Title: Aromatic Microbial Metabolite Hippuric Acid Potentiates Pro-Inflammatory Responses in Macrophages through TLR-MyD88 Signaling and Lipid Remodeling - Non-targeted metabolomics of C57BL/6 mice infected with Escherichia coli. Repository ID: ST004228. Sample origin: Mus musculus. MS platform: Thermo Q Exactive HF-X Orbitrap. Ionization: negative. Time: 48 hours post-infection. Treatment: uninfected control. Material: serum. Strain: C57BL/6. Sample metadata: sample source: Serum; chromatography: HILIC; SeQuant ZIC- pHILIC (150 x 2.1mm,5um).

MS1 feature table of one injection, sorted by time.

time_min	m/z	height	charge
16.68	116.9285	1.7e6	-
16.70	174.9530	3.9e5	-
16.70	388.8769	2.9e5	-
16.72	432.8407	6.8e5	-
16.72	410.8588	5.9e5	-
16.72	454.8230	3.0e5	-
16.72	608.8059	2.5e5	-
16.72	630.7877	2.1e5	-
16.74	93.0346	3.2e6	-
16.74	586.8238	2.4e5	-
16.74	188.9394	2.1e5	-
16.76	138.0197	2.5e6	-
16.76	91.0221	2.5e6	-
16.78	174.9522	5.3e5	-
16.78	94.9930	4.4e5	-
16.80	162.9601	2.9e5	-
16.81	116.9285	2.0e6	-
16.81	101.0608	1.2e6	-
16.81	236.9312	4.6e5	-
16.81	324.8851	2.0e5	-
16.83	93.0346	3.2e6	-
16.83	191.0198	2.7e6	-
16.83	157.1234	1.9e6	-
16.83	143.1077	1.9e6	-
16.83	121.0295	1.6e6	-
16.83	87.0451	9.5e5	-
16.83	94.9930	4.7e5	-
16.83	438.8488	3.2e5	-
16.85	96.9697	9.7e5	-
16.85	416.8669	9.4e5	1
16.85	258.9132	6.7e5	-
16.87	218.9207	8.0e5	-
16.87	592.8315	4.8e5	-
16.87	614.8135	3.4e5	-
16.89	176.9608	7.4e5	-
16.93	219.1756	3.5e6	-
16.93	138.0197	2.6e6	-
16.93	116.9285	2.1e6	-
16.93	157.1234	1.9e6	-
16.95	144.9754	9.7e5	-
16.95	636.7959	2.0e5	-
16.95	280.9211	1.9e5	-
16.97	191.0198	2.8e6	-
16.97	214.9368	7.4e5	-
16.98	91.0221	2.3e6	-
16.98	116.9285	2.0e6	-
16.98	394.8847	1.5e6	-
16.98	87.0452	9.0e5	-
17.00	78.9591	1.1e6	-
17.02	166.0543	7.9e5	-
17.04	101.0608	1.2e6	-
17.06	87.0451	8.9e5	-
17.06	570.8492	8.3e5	-
17.06	174.9522	5.6e5	-
17.06	192.0232	2.0e5	-
17.10	93.0346	3.4e6	-
17.10	157.1233	2.0e6	-
17.10	121.0294	1.6e6	-
17.10	101.0608	1.3e6	-
17.10	94.9930	5.4e5	-
17.14	103.9989	2.0e5	-
17.16	234.9236	2.2e6	-
17.16	116.9285	2.1e6	-
17.16	101.0608	1.2e6	-
17.16	176.9608	7.5e5	-
17.21	746.8156	1.9e5	-
17.25	191.0198	2.9e6	-
17.25	194.9059	2.1e6	-
17.27	121.0295	1.5e6	-
17.33	78.9591	1.1e6	-
17.35	101.0608	1.3e6	-
17.35	174.9522	5.8e5	-
17.36	281.2488	2.5e5	-
17.38	219.1755	3.4e6	-
17.38	87.0451	9.3e5	-
17.40	93.0346	3.3e6	-
17.42	548.8672	1.4e6	-
17.42	78.9590	1.3e6	-
17.42	94.9930	6.8e5	-
17.52	101.0607	1.5e6	-
17.52	234.9359	1.1e6	-
17.53	372.9027	2.4e6	-
17.53	171.1392	8.3e5	-
17.55	138.0196	2.9e6	-
17.57	219.1755	3.4e6	-
17.57	101.0607	1.4e6	-
17.65	84.0091	3.0e6	-
17.67	196.9387	3.8e6	-
17.67	234.9359	1.2e6	-
17.67	394.8729	2.6e5	-
17.67	572.8127	2.2e5	-
17.67	724.8333	2.1e5	-
17.69	138.0196	3.1e6	-
17.69	91.0221	2.7e6	-
17.69	87.0451	1.1e6	-
17.71	115.0764	1.6e6	-
17.71	101.0607	1.4e6	-
17.72	143.1077	1.9e6	-
17.72	121.0294	1.6e6	-
17.72	176.9608	8.6e5	-
17.74	86.9747	2.1e6	-
17.74	174.9602	4.3e5	-
17.76	96.9697	9.4e5	-
17.80	78.9591	1.2e6	-
17.82	74.9938	2.2e5	-
17.84	84.0091	3.0e6	-
17.84	234.9359	1.3e6	-
17.86	93.0346	3.6e6	-
17.86	86.9747	1.9e6	-
17.86	89.0244	6.3e5	-
17.86	414.8591	2.4e5	-
17.88	157.1233	1.9e6	-
17.88	255.2331	1.8e6	1
17.88	281.2487	1.1e6	-
17.89	84.0091	3.1e6	-
17.89	96.9697	9.7e5	-
17.89	256.8715	3.8e5	-
17.89	200.9531	2.6e5	-
17.89	276.8804	2.5e5	-
17.91	76.9700	2.8e5	-
17.93	116.9285	2.2e6	-
17.93	275.8820	1.0e6	1
17.93	352.8594	4.1e5	-
17.93	196.8949	3.4e5	-
17.95	234.9359	1.4e6	-
17.95	174.9523	5.2e5	-
17.95	334.8489	4.7e5	-
17.95	272.8877	4.5e5	-
17.99	121.0295	1.5e6	-
17.99	115.0764	1.5e6	-
18.01	138.0196	3.1e6	-
18.07	196.9387	3.1e6	1
18.07	86.9747	2.0e6	-
18.07	174.9525	5.4e5	-
18.08	93.0346	3.4e6	-
18.08	101.0608	1.5e6	-
18.08	234.9360	1.3e6	-
18.10	191.0198	2.3e6	-
18.10	116.9286	1.9e6	-
18.10	166.0543	9.5e5	-
18.12	94.9930	9.7e5	-
18.14	86.9747	2.0e6	-
18.18	87.0451	1.1e6	-
18.24	93.0346	3.5e6	-
18.24	115.0764	1.5e6	-
18.25	234.9359	1.4e6	-
18.25	94.9927	1.1e6	-
18.25	171.1391	8.4e5	-
18.25	73.0295	7.4e5	-
18.25	279.2330	2.3e5	-
18.27	78.9591	1.3e6	-
18.29	143.1077	1.7e6	-
18.31	91.0221	2.7e6	-
18.31	121.0294	1.6e6	-
18.31	96.9697	9.7e5	-
18.33	219.1755	3.2e6	-
18.33	194.9059	1.8e6	-
18.33	272.9243	4.2e5	-
18.35	196.9387	3.0e6	-
18.35	157.1233	1.8e6	-
18.39	93.0345	3.4e6	-
18.39	116.9285	2.0e6	-
18.39	101.0608	1.5e6	-
18.41	87.0451	1.1e6	-
18.43	249.8849	1.9e5	-
18.44	174.9611	5.4e5	-
18.44	396.8609	3.3e5	-
18.46	191.0198	2.3e6	-
18.46	194.9059	2.0e6	-
18.46	116.9285	1.9e6	-
18.46	94.9929	1.1e6	-
18.46	214.9368	9.5e5	-
18.46	94.9903	5.9e5	-
18.46	352.9250	3.4e5	-
18.46	358.9067	3.0e5	-
18.46	726.7934	2.8e5	-
18.50	115.0764	1.6e6	-
18.50	406.8405	2.1e5	-
18.52	174.9525	5.7e5	-
18.52	372.8908	5.0e5	1
18.54	121.0294	1.6e6	-
18.54	234.9359	1.5e6	-
18.56	93.0346	3.4e6	-
18.58	94.9930	1.1e6	-
18.58	256.9180	1.9e5	-
18.60	96.9697	9.3e5	-
18.61	91.0221	2.9e6	-
18.61	143.1077	1.9e6	-
18.61	526.8852	1.6e6	1
18.61	548.8548	2.7e5	1
18.61	248.8870	2.3e5	-
18.63	157.1233	1.8e6	-
18.63	121.0294	1.6e6	-
18.65	87.0451	1.2e6	-
18.65	572.8252	2.8e5	-
18.67	351.9242	3.4e5	-
18.67	550.8308	3.0e5	-
18.67	312.9134	2.1e5	-
18.67	120.9722	2.0e5	-
18.69	143.1076	1.6e6	-
